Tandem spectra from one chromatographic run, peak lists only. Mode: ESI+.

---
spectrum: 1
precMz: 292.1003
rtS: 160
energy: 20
mass: [42.0329, 43.0165, 44.0214, 55.0170, 55.9337, 60.0444, 70.0282, 74.0600, 79.0535, 84.0434, 89.0405, 115.0564, 181.0591, 203.0786]
RelativeIntensity: [65, 69, 69, 64, 75, 63, 100, 95, 63, 57, 87, 61, 61, 65]

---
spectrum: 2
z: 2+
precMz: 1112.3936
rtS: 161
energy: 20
mass: [168.0634, 204.0855, 220.0589, 274.0906, 366.1366, 528.1894, 657.2344, 658.2308, 659.3049, 690.2451, 966.8212, 967.8522, 1112.3915, 1113.8972]
RelativeIntensity: [26, 93, 15, 72, 82, 28, 100, 43, 16, 28, 18, 23, 47, 25]

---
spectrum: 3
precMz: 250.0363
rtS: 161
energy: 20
mass: [55.0172, 56.0486, 57.9875, 58.9947, 59.0498, 59.9979, 68.0592, 74.0586, 82.0276, 84.0435, 111.9836, 112.0208, 186.0208, 204.0301]
RelativeIntensity: [12, 11, 16, 100, 19, 10, 11, 11, 17, 11, 10, 9, 59, 10]

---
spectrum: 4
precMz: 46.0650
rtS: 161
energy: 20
mass: [40.6623]
RelativeIntensity: [100]

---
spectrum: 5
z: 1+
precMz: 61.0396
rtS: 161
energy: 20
mass: [44.0514, 45.5315, 58.2060]
RelativeIntensity: [100, 16, 16]

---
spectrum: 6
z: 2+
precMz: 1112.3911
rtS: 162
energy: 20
mass: [138.0535, 168.0641, 204.0855, 206.0939, 220.0682, 274.0908, 292.0991, 366.1370, 367.1412, 521.2005, 657.2278, 658.2321, 721.7037, 822.3002]
RelativeIntensity: [18, 52, 72, 10, 10, 39, 37, 100, 39, 12, 40, 18, 12, 12]

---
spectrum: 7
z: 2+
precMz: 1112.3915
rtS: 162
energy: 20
mass: [138.0531, 168.0640, 204.0837, 205.0886, 274.0915, 292.1017, 366.1359, 366.1579, 530.1904, 657.2378, 658.2291, 745.2589, 966.8401, 967.8397]
RelativeIntensity: [23, 24, 100, 13, 38, 30, 55, 16, 15, 30, 10, 11, 29, 12]

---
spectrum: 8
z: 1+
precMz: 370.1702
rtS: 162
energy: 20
mass: [45.0323, 55.0545, 56.0497, 85.1014, 95.0675, 135.0783, 140.0352, 151.0440, 153.0868, 192.0213, 208.0683, 225.0979, 227.1243, 370.1660]
RelativeIntensity: [39, 62, 52, 44, 44, 42, 54, 39, 65, 43, 82, 100, 44, 44]

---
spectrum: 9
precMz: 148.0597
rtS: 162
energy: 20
mass: [43.0177, 51.0240, 75.7766, 144.3421, 148.0611]
RelativeIntensity: [40, 100, 8, 8, 31]

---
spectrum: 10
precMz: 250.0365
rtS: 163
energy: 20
mass: [44.0120, 44.9794, 55.0168, 58.9945, 60.0442, 82.0281, 107.0466, 112.0205, 120.0233, 140.0148, 158.0266, 186.0220, 204.0328, 206.0780]
RelativeIntensity: [35, 30, 30, 90, 29, 43, 28, 45, 30, 50, 37, 100, 49, 28]

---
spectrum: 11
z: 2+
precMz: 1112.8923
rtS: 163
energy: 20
mass: [168.0635, 186.0742, 204.0851, 222.0946, 274.0904, 292.1015, 330.1157, 366.1369, 367.1407, 413.6988, 657.2277, 967.3549, 967.8367, 1112.8907]
RelativeIntensity: [53, 20, 100, 14, 54, 41, 18, 82, 18, 13, 67, 18, 13, 17]

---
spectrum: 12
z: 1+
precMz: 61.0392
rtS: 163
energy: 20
mass: [54.8294]
RelativeIntensity: [100]

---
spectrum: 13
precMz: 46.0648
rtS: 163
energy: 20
mass: [45.0325]
RelativeIntensity: [100]

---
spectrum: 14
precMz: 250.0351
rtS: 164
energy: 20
mass: [44.0128, 54.0327, 55.0170, 55.0540, 56.0482, 58.9944, 72.0439, 88.0392, 112.0215, 130.0839, 158.0284, 171.0710, 186.0197, 204.0301]
RelativeIntensity: [16, 18, 36, 15, 22, 91, 17, 13, 20, 19, 13, 10, 100, 17]

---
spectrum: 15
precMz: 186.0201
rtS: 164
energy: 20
mass: [43.0174, 47.0801, 57.0343, 58.9941, 123.0733, 140.0166, 145.4754, 179.9403]
RelativeIntensity: [43, 15, 100, 52, 15, 55, 15, 15]

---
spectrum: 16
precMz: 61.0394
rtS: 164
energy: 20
mass: [44.0487]
RelativeIntensity: [100]

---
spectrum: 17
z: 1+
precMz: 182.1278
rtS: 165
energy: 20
mass: [44.0503, 53.0379, 56.0498, 70.0653, 109.0748, 126.1015, 182.1264]
RelativeIntensity: [35, 42, 28, 38, 100, 51, 20]

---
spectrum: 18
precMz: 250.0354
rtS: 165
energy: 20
mass: [44.9792, 54.0333, 58.9944, 112.0211, 112.0284, 113.0242, 119.0461, 128.0340, 158.0269, 162.0571, 163.0233, 168.0108, 186.0214, 204.0339]
RelativeIntensity: [25, 17, 100, 14, 19, 13, 15, 13, 18, 14, 16, 14, 99, 23]

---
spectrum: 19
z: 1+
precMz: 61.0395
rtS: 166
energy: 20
mass: [48.2521]
RelativeIntensity: [100]

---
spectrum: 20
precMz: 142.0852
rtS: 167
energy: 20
mass: [45.0330, 54.0326, 54.7282, 57.0347, 69.0690, 70.0640, 70.0733, 93.0597, 99.0449, 108.1256]
RelativeIntensity: [40, 36, 4, 14, 23, 100, 28, 4, 4, 4]

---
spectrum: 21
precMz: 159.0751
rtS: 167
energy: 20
mass: [41.0383, 43.0526, 46.0643, 47.0682, 55.0276, 57.0332, 69.0520, 69.0695, 70.0650, 71.0489, 71.0611, 86.0958, 97.0763, 113.0694]
RelativeIntensity: [39, 19, 100, 25, 22, 64, 28, 19, 56, 32, 22, 61, 20, 23]

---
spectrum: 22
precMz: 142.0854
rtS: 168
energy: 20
mass: [42.0336, 54.0325, 69.0711, 70.0652, 80.9715, 116.7946, 142.0853]
RelativeIntensity: [32, 32, 7, 100, 6, 6, 33]

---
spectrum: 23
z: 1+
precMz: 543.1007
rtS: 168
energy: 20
mass: [97.0299, 108.0420, 153.0640, 164.0345, 171.9806, 175.0880, 228.0480, 245.0735, 263.0874, 307.0384, 315.0798, 468.0554, 468.0717, 543.0997]
RelativeIntensity: [50, 45, 50, 40, 39, 49, 48, 53, 43, 42, 100, 45, 70, 44]

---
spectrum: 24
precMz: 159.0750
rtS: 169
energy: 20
mass: [41.0375, 42.0335, 43.0540, 46.0649, 53.0028, 56.5464, 57.0325, 58.9952, 69.0690, 70.0652, 71.0605, 84.0783, 86.0583, 86.0961]
RelativeIntensity: [20, 29, 16, 38, 11, 3, 41, 14, 22, 100, 29, 12, 23, 29]

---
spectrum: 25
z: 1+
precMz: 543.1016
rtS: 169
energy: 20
mass: [136.0385, 150.0549, 164.0322, 169.0639, 177.9972, 196.9837, 205.9900, 221.1000, 264.0919, 315.0724, 405.0652, 424.0931, 450.0588, 543.1039]
RelativeIntensity: [100, 43, 54, 40, 50, 34, 43, 39, 37, 47, 38, 45, 36, 55]

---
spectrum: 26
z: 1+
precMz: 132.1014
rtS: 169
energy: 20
mass: [43.0629, 44.0494, 53.1786, 85.1568, 91.7121, 108.1616]
RelativeIntensity: [100, 85, 45, 15, 15, 15]

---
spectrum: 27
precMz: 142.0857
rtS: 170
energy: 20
mass: [41.0389, 44.0487, 54.0327, 66.1921, 70.0656, 71.0693, 109.9408, 110.0331, 127.6201]
RelativeIntensity: [60, 24, 27, 7, 100, 28, 7, 7, 7]

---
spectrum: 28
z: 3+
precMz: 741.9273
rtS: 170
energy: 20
mass: [121.0268, 133.0291, 138.0533, 139.0572, 167.0348, 168.0665, 187.0039, 204.0861, 275.0897, 292.1009, 366.1356, 452.1752, 543.0997, 544.1035]
RelativeIntensity: [100, 37, 56, 25, 37, 27, 26, 60, 28, 58, 32, 28, 64, 55]

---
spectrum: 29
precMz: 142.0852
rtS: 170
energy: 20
mass: [43.0279, 45.0346, 46.0401, 54.0337, 54.0622, 55.0529, 56.0488, 68.0512, 69.0704, 70.0653, 86.0980, 96.0795, 114.0912]
RelativeIntensity: [4, 20, 12, 12, 6, 16, 26, 19, 19, 100, 13, 19, 16]

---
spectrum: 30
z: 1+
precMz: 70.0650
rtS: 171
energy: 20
mass: [41.0384, 43.0535, 44.0485, 55.0288, 55.9347, 56.0361, 61.0654, 68.0498, 70.0649]
RelativeIntensity: [19, 24, 11, 17, 2, 8, 1, 11, 100]

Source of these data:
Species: Homo sapiens
Acquired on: Bruker TIMS tof MS
Sample: extract: FASP residue (concentrate); material: urine; chromatography: Reversed phase; Bruker Intensity Solo 1.8 C18-2 (2.1 × 100 mm 1.8 μm 90 Å)
Project: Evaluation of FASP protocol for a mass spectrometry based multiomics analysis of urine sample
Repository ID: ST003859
